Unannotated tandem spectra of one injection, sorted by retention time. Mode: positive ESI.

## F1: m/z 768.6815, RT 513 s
768.6852/1.000,750.5566/0.018,709.5158/0.011,686.6229/0.006,686.5892/0.008,627.5272/0.032,579.5471/0.022,563.5455/0.014
495.4032/0.010,389.2980/0.010,361.2704/0.057,310.3087/0.106,184.0740/0.047,88.1135/0.198,88.0789/0.009

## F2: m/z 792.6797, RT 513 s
792.6749/1.000,790.0573/0.030,775.6453/0.010,760.5894/0.020,732.5063/0.014,658.5971/0.018,607.5721/0.017,603.5409/0.091
577.5327/0.021,519.4189/0.032,519.3948/0.070,495.4016/0.077,493.3918/0.123,491.3716/0.105,387.2900/0.017,369.3572/0.014
184.0723/0.046,88.1136/0.094

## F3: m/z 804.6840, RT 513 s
804.6870/1.000,787.6541/0.015,745.4800/0.108,744.6136/0.035,744.5786/0.014,703.5570/0.042,670.5843/0.027,663.5688/0.013
621.4825/0.092,414.2672/0.509,413.2647/0.574,369.3494/0.031,301.1453/0.016,185.0746/0.023,184.0732/0.075,100.1137/0.052

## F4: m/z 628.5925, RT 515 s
628.5968/1.000,611.5481/0.022,610.6227/0.024,606.6185/0.025,593.5492/0.458,523.4783/0.018,467.4295/0.019,467.4131/0.033
439.3768/0.046,411.3477/0.103,383.3157/0.036,369.3558/0.012,355.3210/0.037,355.2816/0.010,341.3075/0.115,327.2882/0.096
313.2714/0.027

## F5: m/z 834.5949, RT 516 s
834.5932/1.000,817.6926/0.016,799.6808/0.288,781.6797/0.011,781.6433/0.013,775.5231/0.046,651.5327/0.036,599.5008/0.024
573.4821/0.012,571.4695/0.039,545.4626/0.010,543.4362/0.022,535.3989/0.015,521.4547/0.096,519.4388/0.011,517.4286/0.028
261.2244/0.024,184.0746/0.063

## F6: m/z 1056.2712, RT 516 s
1056.2727/1.000,519.1364/0.031,503.1080/0.020,445.1190/0.137,429.0881/0.092,415.0379/0.008,371.1012/0.203,355.0705/0.159
341.0181/0.055,297.0830/0.011,281.0518/0.041,266.9997/0.021,223.0637/0.008

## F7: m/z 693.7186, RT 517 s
693.7266/0.895,676.5986/0.619,658.5881/1.000,658.5636/0.179,657.5727/0.030,648.6149/0.121,630.6141/0.179,606.6125/0.088
606.4231/0.059,396.3645/0.071,395.3485/0.035,394.3369/0.118,340.2904/0.088,132.1379/0.041,88.1122/0.224

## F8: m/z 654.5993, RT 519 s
654.6049/0.606,637.3046/0.222,619.5629/1.000,581.2503/0.040,383.3471/0.022,369.3370/0.021,355.3266/0.124,355.3114/0.068
353.3046/0.031,353.2928/0.078,341.3022/0.202,339.2945/0.104,339.2815/0.041,339.2635/0.031

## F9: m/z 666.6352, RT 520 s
666.6436/0.489,658.6141/0.049,658.5940/0.046,649.4391/0.031,648.6299/1.000,631.5967/0.049,631.5598/0.404,630.6286/0.279
630.6055/0.107,618.6328/0.037,618.6075/0.056,607.5610/0.082,607.5344/0.030,367.3050/0.052,311.2979/0.048,282.2852/0.035
264.2686/0.447,252.2683/0.124

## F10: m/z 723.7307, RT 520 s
723.7323/1.000,706.5808/0.010,688.5723/0.034,670.5601/0.015,663.4497/0.023,636.6313/0.071,624.6268/0.025,618.6153/0.205
600.6068/0.016,370.3546/0.282,369.3528/0.201,320.2316/0.010,319.2284/0.013,301.2146/0.010,264.2686/0.036,161.1319/0.012
147.1162/0.009,88.1138/0.316

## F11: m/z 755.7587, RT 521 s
738.6072/0.341,695.5073/0.442,673.6235/0.525,673.5774/0.217,668.6461/0.694,642.6462/0.795,640.5568/0.212,611.8700/0.207
580.5406/1.000,482.4151/0.414,482.3787/0.260,481.3939/0.551,454.3560/0.297,365.1407/0.267,362.2726/0.279,296.2942/0.216
88.1141/0.615,74.0995/0.546

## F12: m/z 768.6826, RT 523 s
768.6840/1.000,766.2333/0.008,627.5386/0.008,579.5297/0.017,545.4447/0.005,495.3997/0.013,467.3766/0.008,282.2795/0.006
184.0727/0.018,88.1138/0.193

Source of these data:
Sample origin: Rattus norvegicus
Sample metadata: method: RP LC-QTOF; material: plasma
Title: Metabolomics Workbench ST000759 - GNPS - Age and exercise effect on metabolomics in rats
